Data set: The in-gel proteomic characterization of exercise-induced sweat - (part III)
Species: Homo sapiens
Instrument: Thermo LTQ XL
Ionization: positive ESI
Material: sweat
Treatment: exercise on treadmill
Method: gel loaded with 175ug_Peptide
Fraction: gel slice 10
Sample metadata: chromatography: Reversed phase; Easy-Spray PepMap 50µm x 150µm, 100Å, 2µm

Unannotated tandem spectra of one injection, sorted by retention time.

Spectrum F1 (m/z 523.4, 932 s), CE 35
```text
395.3=999
377.4=352
504.9=267
505.8=150
267.1=114
428.9=75
429.9=55
386.9=50
486.9=35
408.8=21
```

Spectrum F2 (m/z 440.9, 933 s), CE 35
```text
422.8=999
421.7=900
423.9=300
159.0=291
347.0=261
325.9=218
327.0=148
405.1=94
441.1=94
396.8=92
346.1=76
382.5=71
308.0=64
304.0=59
343.9=55
383.7=50
345.0=49
403.9=47
```

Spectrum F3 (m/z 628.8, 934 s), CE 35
```text
609.8=999
610.8=653
535.0=469
514.9=283
514.0=267
534.1=253
493.0=197
611.8=170
628.9=168
492.0=167
425.0=151
532.1=135
590.9=106
592.1=92
513.1=86
582.9=82
608.8=77
565.0=75
```

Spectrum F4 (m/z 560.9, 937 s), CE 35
```text
542.9=999
466.9=553
446.9=286
542.3=273
424.9=262
448.3=229
524.7=170
543.8=149
541.6=136
466.1=123
560.7=117
540.5=89
424.3=82
476.3=77
514.8=68
483.7=68
430.4=66
484.7=65
```

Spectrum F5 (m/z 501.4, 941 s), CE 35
```text
482.8=999
275.2=374
483.7=370
388.1=203
407.0=167
465.3=152
373.1=103
408.0=99
257.3=98
364.8=94
386.9=78
481.0=65
355.2=60
242.2=57
464.7=55
405.8=50
424.6=40
158.8=40
```

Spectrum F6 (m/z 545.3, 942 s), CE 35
```text
526.9=999
288.1=627
527.7=504
450.8=278
266.2=263
430.9=238
501.4=191
190.9=161
319.2=133
399.3=124
451.9=103
432.0=89
377.4=85
201.1=76
525.1=75
397.3=66
508.7=65
159.0=53
```

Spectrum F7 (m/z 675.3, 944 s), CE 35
```text
561.3=999
581.4=607
656.8=460
539.2=290
580.7=173
638.7=102
658.0=67
598.9=55
636.9=46
655.9=43
560.2=35
556.4=34
578.8=31
631.9=30
529.1=28
630.0=26
639.6=24
631.0=22
```

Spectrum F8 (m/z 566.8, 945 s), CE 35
```text
430.9=999
548.8=696
472.8=589
547.8=245
452.9=168
549.7=118
566.8=106
451.9=85
546.9=73
421.4=69
530.7=67
522.8=48
419.5=41
471.1=40
378.8=31
436.3=28
520.7=25
556.6=25
```

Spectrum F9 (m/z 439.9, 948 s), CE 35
```text
421.9=999
420.9=575
325.9=241
345.8=163
439.9=161
344.8=151
422.9=141
354.9=86
395.0=73
342.9=72
324.9=62
303.1=58
158.9=54
327.2=46
403.1=45
409.1=43
304.0=42
403.9=36
```

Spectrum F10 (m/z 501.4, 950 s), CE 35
```text
482.9=999
483.8=669
275.3=365
406.9=232
257.3=183
482.3=152
355.2=142
407.8=136
242.0=118
373.2=116
464.6=105
386.9=99
465.5=98
227.2=82
485.0=78
364.8=76
466.2=73
388.1=73
```

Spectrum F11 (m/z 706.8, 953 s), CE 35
```text
592.8=999
688.6=736
612.8=542
570.8=245
687.7=226
592.0=169
670.8=120
689.6=100
630.7=100
609.9=83
644.0=78
611.8=77
706.7=68
518.8=58
569.7=50
669.9=49
621.8=48
660.6=46
```

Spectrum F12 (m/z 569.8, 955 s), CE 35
```text
551.8=999
551.0=584
454.9=333
455.9=300
432.9=161
475.9=157
569.9=157
475.1=130
472.8=109
549.9=108
552.9=90
548.9=84
533.9=81
533.2=80
433.9=75
484.6=75
478.2=70
559.6=69
```

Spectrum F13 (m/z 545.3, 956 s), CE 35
```text
526.9=999
527.7=785
288.2=751
266.2=284
430.8=284
450.9=276
191.0=254
319.3=249
501.4=224
451.9=215
399.2=138
526.3=137
397.3=124
377.3=105
201.0=101
432.1=99
509.1=91
510.2=88
```

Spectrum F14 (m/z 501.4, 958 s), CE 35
```text
482.9=999
275.2=550
483.8=450
406.9=301
257.1=296
407.8=270
388.2=158
373.3=138
465.3=132
387.0=131
365.0=129
355.2=111
501.7=86
466.2=85
159.0=82
242.2=82
484.9=74
448.4=60
```

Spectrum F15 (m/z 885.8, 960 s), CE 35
```text
748.8=999
749.7=938
867.8=843
771.6=740
770.7=613
867.0=501
849.4=275
791.6=266
790.7=214
839.7=188
788.6=128
765.2=111
866.1=106
865.2=92
800.1=90
885.8=88
753.4=85
850.4=83
```

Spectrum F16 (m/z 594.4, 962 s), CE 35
```text
576.6=999
575.9=660
534.3=407
438.4=378
479.7=150
500.8=116
310.2=74
557.8=73
499.8=65
550.1=63
458.9=54
420.2=49
480.9=46
559.0=38
457.8=36
535.3=35
574.7=29
556.8=26
```

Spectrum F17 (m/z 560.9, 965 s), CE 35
```text
542.9=999
466.7=871
542.1=543
448.2=286
424.9=252
543.7=249
446.9=216
561.0=150
159.0=131
524.8=112
445.8=97
503.0=92
275.3=81
504.2=76
540.9=76
460.2=76
515.1=72
517.1=71
```

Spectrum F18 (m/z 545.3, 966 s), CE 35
```text
527.1=999
288.1=562
527.9=279
450.7=217
266.2=210
430.9=209
501.4=181
399.2=166
526.2=141
432.1=119
191.0=109
451.8=101
319.2=90
397.3=85
377.4=76
509.8=74
508.8=74
408.8=63
```

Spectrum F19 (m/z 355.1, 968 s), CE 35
```text
267.0=999
336.8=210
285.0=148
339.0=38
337.9=31
261.0=29
```

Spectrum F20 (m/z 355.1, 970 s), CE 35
```text
267.0=999
336.8=168
285.0=134
339.1=64
338.0=29
261.0=23
354.9=20
```

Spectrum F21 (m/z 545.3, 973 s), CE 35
```text
527.1=999
288.2=441
528.0=334
430.9=196
450.9=185
266.2=148
501.7=143
399.2=139
526.3=123
451.9=120
191.1=120
508.8=118
397.3=104
319.3=102
432.2=80
377.3=64
201.1=61
500.8=54
```

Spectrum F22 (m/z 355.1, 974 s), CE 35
```text
267.0=999
336.8=227
285.0=138
339.0=39
354.9=22
311.1=21
```

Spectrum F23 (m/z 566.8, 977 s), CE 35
```text
430.8=999
548.8=878
472.7=508
453.0=223
547.9=203
452.1=142
566.7=135
549.8=126
546.3=68
530.9=61
419.4=59
522.7=52
521.8=45
530.0=42
436.2=41
470.7=40
437.1=34
421.2=34
```

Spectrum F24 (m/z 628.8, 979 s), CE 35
```text
609.8=999
610.7=748
534.9=522
514.1=288
514.9=239
568.2=201
533.9=198
491.8=171
592.1=150
424.9=149
492.9=134
513.3=103
532.7=101
611.6=94
629.0=81
608.3=79
584.0=76
607.6=76
```

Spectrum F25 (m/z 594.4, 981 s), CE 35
```text
576.3=999
438.3=317
534.4=284
533.8=83
500.9=72
479.8=63
310.3=63
420.4=62
499.8=53
575.4=51
550.3=40
577.5=34
557.6=30
480.8=27
457.8=26
558.8=23
518.2=22
594.6=20
```

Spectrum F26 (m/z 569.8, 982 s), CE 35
```text
551.9=999
551.1=632
454.9=396
456.0=203
475.8=174
552.7=170
472.9=167
478.3=106
569.5=96
473.8=89
509.2=86
474.8=82
533.5=75
432.9=73
433.9=69
476.8=65
531.6=62
549.8=61
```

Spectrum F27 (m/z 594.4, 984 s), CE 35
```text
576.5=999
438.3=492
534.4=419
575.7=389
310.3=101
479.9=98
420.3=95
533.7=89
500.6=70
577.6=55
557.7=49
481.0=44
458.8=42
499.8=37
550.3=36
584.7=35
558.8=34
457.8=30
```

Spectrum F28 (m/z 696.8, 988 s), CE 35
```text
560.9=999
678.8=421
603.0=353
582.9=197
678.0=156
582.3=147
560.1=141
660.3=129
679.5=88
651.8=68
577.1=68
658.3=66
650.8=60
602.2=57
581.5=50
639.8=44
607.4=44
666.6=39
```

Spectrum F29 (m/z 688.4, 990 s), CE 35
```text
670.7=999
669.9=785
573.8=655
560.4=373
403.4=281
594.8=273
593.6=265
414.2=261
551.7=253
574.8=214
591.7=182
651.8=179
669.2=130
542.2=127
642.4=118
386.1=102
396.3=101
368.0=96
```

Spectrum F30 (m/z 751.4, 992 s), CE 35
```text
623.6=999
732.7=218
733.7=185
636.8=161
623.0=150
614.8=81
657.9=62
605.4=53
714.9=47
637.7=40
615.9=37
656.9=35
654.9=28
520.3=27
732.1=23
687.6=21
706.5=20
```

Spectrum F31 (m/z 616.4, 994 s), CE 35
```text
556.4=999
597.8=284
596.4=126
574.5=115
598.8=100
536.4=93
521.9=88
522.8=57
579.5=51
501.9=49
599.5=48
480.0=46
577.3=45
331.3=33
569.8=29
578.4=28
420.4=28
572.0=28
```

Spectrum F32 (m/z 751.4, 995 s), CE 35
```text
623.4=999
732.7=149
637.0=120
733.6=119
614.8=45
605.5=43
656.8=30
615.9=26
657.9=25
495.3=21
```

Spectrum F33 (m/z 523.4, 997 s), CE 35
```text
395.3=999
377.3=380
504.9=243
505.7=243
429.0=87
267.1=83
429.9=67
486.7=54
409.0=49
386.9=35
478.9=30
513.9=24
387.9=23
506.5=21
```

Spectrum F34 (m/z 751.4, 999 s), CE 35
```text
623.4=999
732.8=174
636.9=109
733.7=95
715.0=48
614.9=26
657.6=26
637.9=23
605.2=22
656.7=20
615.9=20
```

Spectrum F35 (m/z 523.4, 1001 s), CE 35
```text
395.4=999
504.9=363
377.3=303
505.8=181
267.2=116
428.8=60
429.8=58
386.8=53
486.9=52
408.9=44
487.8=28
479.2=28
513.8=27
409.9=23
460.1=22
486.0=21
447.7=21
```

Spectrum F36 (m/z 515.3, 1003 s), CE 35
```text
496.9=999
498.5=475
497.8=466
257.2=328
480.2=267
481.4=250
416.3=236
421.8=194
242.2=193
175.0=154
400.7=142
380.0=136
420.7=135
470.8=117
341.3=95
225.2=84
274.3=82
504.6=80
```

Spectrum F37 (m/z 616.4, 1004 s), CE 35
```text
556.4=999
598.1=189
574.4=123
501.7=87
596.3=78
599.0=70
536.4=67
579.7=64
597.4=61
521.9=55
522.9=55
479.9=34
572.0=33
581.0=31
420.4=29
219.1=25
578.3=25
519.7=22
```

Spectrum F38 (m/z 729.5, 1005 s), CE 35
```text
711.5=999
601.4=753
710.8=397
526.4=358
614.8=346
634.8=246
431.3=222
583.5=176
530.4=169
635.9=137
615.7=127
593.8=125
712.5=113
693.8=112
592.8=109
710.2=105
684.6=103
413.3=96
```

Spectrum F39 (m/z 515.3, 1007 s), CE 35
```text
496.9=999
498.2=792
257.2=390
420.9=282
480.2=268
481.4=266
175.1=263
242.3=223
416.1=204
421.9=163
225.0=106
424.3=94
380.0=93
274.3=79
495.5=75
402.2=72
341.2=70
470.3=65
```

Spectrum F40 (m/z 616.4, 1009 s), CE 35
```text
556.4=999
597.7=227
598.7=156
596.2=125
574.3=118
536.5=65
501.8=61
479.8=47
579.7=47
522.8=44
553.1=43
599.7=42
420.3=37
580.6=36
521.7=36
442.2=35
577.4=33
219.0=30
```

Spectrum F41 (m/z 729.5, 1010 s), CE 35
```text
711.3=999
601.4=558
526.5=265
614.8=228
530.4=178
583.4=172
592.8=119
712.4=116
615.8=94
693.3=88
634.8=85
431.3=82
710.2=76
635.9=73
680.2=68
682.9=57
413.3=53
593.8=51
```

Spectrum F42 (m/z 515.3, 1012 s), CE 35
```text
498.4=999
496.8=969
257.1=669
497.7=602
481.3=518
242.0=488
175.1=446
480.2=437
420.8=340
416.1=309
421.9=281
274.2=240
400.9=176
424.3=166
341.2=141
224.9=127
478.9=120
380.1=116
```

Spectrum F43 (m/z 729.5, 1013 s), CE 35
```text
601.4=999
711.6=987
710.8=596
526.5=433
614.8=416
530.4=286
583.4=256
692.8=184
592.9=178
615.7=154
431.3=140
635.9=137
413.4=118
656.9=115
634.5=114
685.3=104
299.1=100
508.4=92
```

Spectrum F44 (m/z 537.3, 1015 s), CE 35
```text
519.4=999
477.3=484
518.7=306
381.4=198
442.9=107
444.0=55
422.9=52
400.9=43
516.9=41
507.3=30
500.6=30
446.2=29
476.0=26
521.0=21
406.3=21
```

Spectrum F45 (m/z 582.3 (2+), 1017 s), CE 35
```text
454.3=999
563.8=423
564.7=310
487.8=75
521.4=72
383.3=72
488.7=69
522.4=62
445.9=60
545.7=59
467.8=57
561.3=55
436.4=50
308.2=48
565.7=46
563.1=44
297.3=43
453.7=39
```

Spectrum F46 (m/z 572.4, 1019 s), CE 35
```text
555.4=999
553.9=741
554.8=740
175.1=429
459.0=252
479.0=233
520.4=143
519.4=142
457.9=128
538.5=124
537.4=124
512.5=115
286.3=109
535.9=90
536.7=88
494.4=82
415.4=82
477.8=80
```

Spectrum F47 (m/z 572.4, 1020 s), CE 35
```text
554.7=999
555.5=956
553.7=440
175.1=382
459.0=216
478.9=173
519.4=158
537.3=155
477.8=137
538.4=131
512.2=123
520.4=109
457.9=105
436.8=99
536.1=94
494.3=85
435.7=79
495.4=67
```

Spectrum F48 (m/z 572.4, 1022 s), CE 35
```text
555.5=999
554.6=726
553.7=487
175.1=385
459.0=255
519.4=198
478.9=165
512.4=149
537.3=149
538.4=139
520.6=111
437.0=105
457.9=101
477.9=99
536.2=97
286.2=85
494.3=76
563.4=75
```

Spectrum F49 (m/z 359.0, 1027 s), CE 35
```text
340.9=999
358.8=102
265.0=84
340.3=75
341.9=73
327.0=63
270.1=56
315.1=52
342.9=50
269.0=45
278.9=42
323.0=37
268.1=33
339.0=32
271.0=32
314.4=30
221.9=24
345.0=22
```

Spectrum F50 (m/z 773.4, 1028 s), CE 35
```text
755.3=999
520.4=513
474.3=457
754.5=377
658.7=327
605.2=280
577.4=222
753.4=194
418.3=156
659.5=155
574.5=151
737.0=150
677.2=148
435.4=143
678.9=142
636.9=140
756.2=126
475.2=111
```

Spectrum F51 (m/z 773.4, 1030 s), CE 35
```text
755.5=999
520.4=659
659.0=481
754.7=446
474.4=337
605.5=331
677.5=192
753.6=176
418.3=175
737.3=170
577.5=169
636.9=152
417.2=135
587.1=121
574.4=116
752.8=96
435.4=94
570.3=92
```

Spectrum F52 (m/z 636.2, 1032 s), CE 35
```text
618.4=999
617.6=718
591.2=294
541.8=239
521.7=211
600.0=187
574.2=109
515.5=106
431.3=95
575.4=89
592.2=87
599.2=87
539.2=84
449.2=77
542.9=69
578.6=62
576.4=59
537.3=59
```

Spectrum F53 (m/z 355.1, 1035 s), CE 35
```text
267.0=999
336.9=209
285.0=122
336.2=55
339.0=50
337.9=34
354.8=32
260.9=26
```

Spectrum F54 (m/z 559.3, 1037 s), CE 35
```text
499.3=999
542.0=386
500.3=268
440.3=165
275.3=160
543.1=110
517.4=97
390.3=90
525.4=69
386.3=67
414.3=61
466.8=61
465.9=56
368.1=55
219.1=54
541.2=54
524.5=50
312.1=50
```

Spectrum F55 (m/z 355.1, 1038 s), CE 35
```text
267.0=999
336.9=250
284.9=144
339.1=46
337.9=40
269.0=25
260.8=23
354.8=21
```

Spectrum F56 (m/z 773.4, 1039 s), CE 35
```text
755.6=999
754.9=908
520.5=899
658.7=758
474.3=525
605.4=400
737.2=367
577.4=304
574.4=277
753.8=264
418.3=259
659.6=236
677.5=216
361.3=208
610.4=200
753.1=193
636.7=181
680.0=168
```

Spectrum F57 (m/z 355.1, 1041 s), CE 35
```text
267.0=999
336.9=258
285.0=135
336.2=49
338.0=43
339.2=36
334.9=26
354.9=26
261.0=23
```

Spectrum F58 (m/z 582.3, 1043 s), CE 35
```text
454.2=999
564.1=393
521.3=115
565.0=95
522.3=70
563.1=63
546.4=60
488.8=48
488.0=41
383.2=40
297.1=36
561.2=34
573.3=34
467.9=32
545.5=31
436.3=25
446.9=25
308.2=22
```

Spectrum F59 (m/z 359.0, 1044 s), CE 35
```text
340.9=999
358.8=80
342.0=73
327.0=69
267.9=56
338.9=52
270.0=52
271.0=43
264.8=39
278.9=37
315.0=24
322.9=24
286.8=22
300.8=21
```

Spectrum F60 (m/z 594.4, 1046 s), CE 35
```text
576.6=999
534.4=400
438.3=393
533.8=104
310.2=98
575.5=80
420.3=71
479.8=55
480.8=38
549.9=26
500.9=24
437.7=23
535.4=22
500.0=21
537.1=20
```

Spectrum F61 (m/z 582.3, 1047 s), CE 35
```text
454.2=999
564.4=381
521.3=149
563.5=89
522.3=82
546.1=61
383.2=55
297.2=50
561.2=42
467.9=41
487.8=29
308.2=27
540.4=23
488.8=23
436.2=22
524.9=21
447.0=20
```

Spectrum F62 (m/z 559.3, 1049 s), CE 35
```text
499.3=999
541.5=180
440.3=174
517.3=103
540.6=100
542.3=51
464.8=49
428.3=42
219.1=38
539.2=33
479.2=33
524.2=31
500.3=28
465.9=28
303.2=26
444.9=26
258.2=24
```

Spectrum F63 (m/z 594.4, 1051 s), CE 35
```text
576.3=999
534.3=468
438.3=384
420.4=86
577.3=69
310.3=60
500.9=35
535.5=30
479.8=30
480.9=25
585.1=22
309.6=21
499.9=21
```

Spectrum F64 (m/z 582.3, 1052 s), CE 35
```text
454.2=999
564.6=246
563.7=182
521.3=144
522.3=82
546.0=50
488.8=41
297.1=40
572.3=29
383.1=28
562.6=26
539.2=24
467.8=24
561.6=23
436.4=23
547.0=23
538.0=22
```

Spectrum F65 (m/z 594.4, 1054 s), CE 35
```text
576.4=999
534.3=490
438.3=381
310.3=93
420.2=85
479.9=36
558.7=31
577.7=31
499.8=26
500.9=24
480.9=24
585.6=23
550.8=23
535.5=22
584.8=22
557.5=21
```

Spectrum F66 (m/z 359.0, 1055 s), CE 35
```text
340.9=999
358.8=120
341.9=80
268.1=66
270.2=46
264.8=42
327.0=39
269.4=36
222.5=30
270.9=29
279.0=27
338.8=24
315.0=24
323.0=21
```

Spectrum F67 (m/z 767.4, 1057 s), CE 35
```text
749.5=999
748.8=443
653.2=365
536.4=271
411.2=228
468.2=195
731.3=126
639.4=123
621.3=107
746.9=81
423.1=78
732.4=77
451.3=75
652.4=68
750.4=60
671.0=60
581.4=56
673.7=56
```

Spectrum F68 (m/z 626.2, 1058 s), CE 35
```text
606.3=999
421.1=788
566.3=781
608.2=595
607.4=493
590.0=254
565.2=240
439.3=142
511.8=119
497.5=100
531.8=92
582.2=91
617.1=83
532.9=77
489.8=76
512.9=55
310.2=52
496.5=50
```

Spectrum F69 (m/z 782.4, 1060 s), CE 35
```text
764.5=999
763.7=781
668.0=726
645.8=301
746.1=289
738.4=237
667.3=228
687.6=166
762.5=150
765.2=126
721.9=110
685.4=100
772.8=97
696.9=93
484.3=92
724.3=87
560.8=79
759.9=77
```

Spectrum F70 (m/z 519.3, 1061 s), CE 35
```text
477.4=999
500.7=640
501.6=382
475.0=105
405.0=79
424.8=78
425.9=71
482.8=65
502.4=60
305.2=58
510.5=52
435.2=50
462.1=46
459.0=42
499.4=41
509.6=41
498.6=40
460.5=34
```

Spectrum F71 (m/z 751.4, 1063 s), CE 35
```text
623.4=999
733.0=100
733.7=59
637.1=53
605.6=36
715.0=22
```

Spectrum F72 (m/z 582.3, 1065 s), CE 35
```text
454.2=999
564.5=228
521.3=188
563.7=143
522.3=69
546.3=60
383.3=45
297.2=45
468.0=33
488.9=28
488.1=27
308.2=27
562.5=25
436.3=23
573.6=23
524.4=21
```

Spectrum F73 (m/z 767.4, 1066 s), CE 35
```text
749.6=999
748.9=350
536.4=308
468.3=251
653.3=250
411.2=200
639.3=147
652.6=144
748.3=123
731.1=120
621.5=116
707.1=95
451.4=71
564.3=69
423.3=68
604.5=67
630.9=63
673.0=58
```

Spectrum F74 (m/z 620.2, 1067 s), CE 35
```text
602.2=999
433.0=363
415.2=188
525.9=108
559.2=54
583.5=53
610.3=49
528.2=42
526.8=41
505.7=39
603.0=37
584.4=35
598.0=32
560.3=28
389.2=23
574.5=21
371.2=21
```
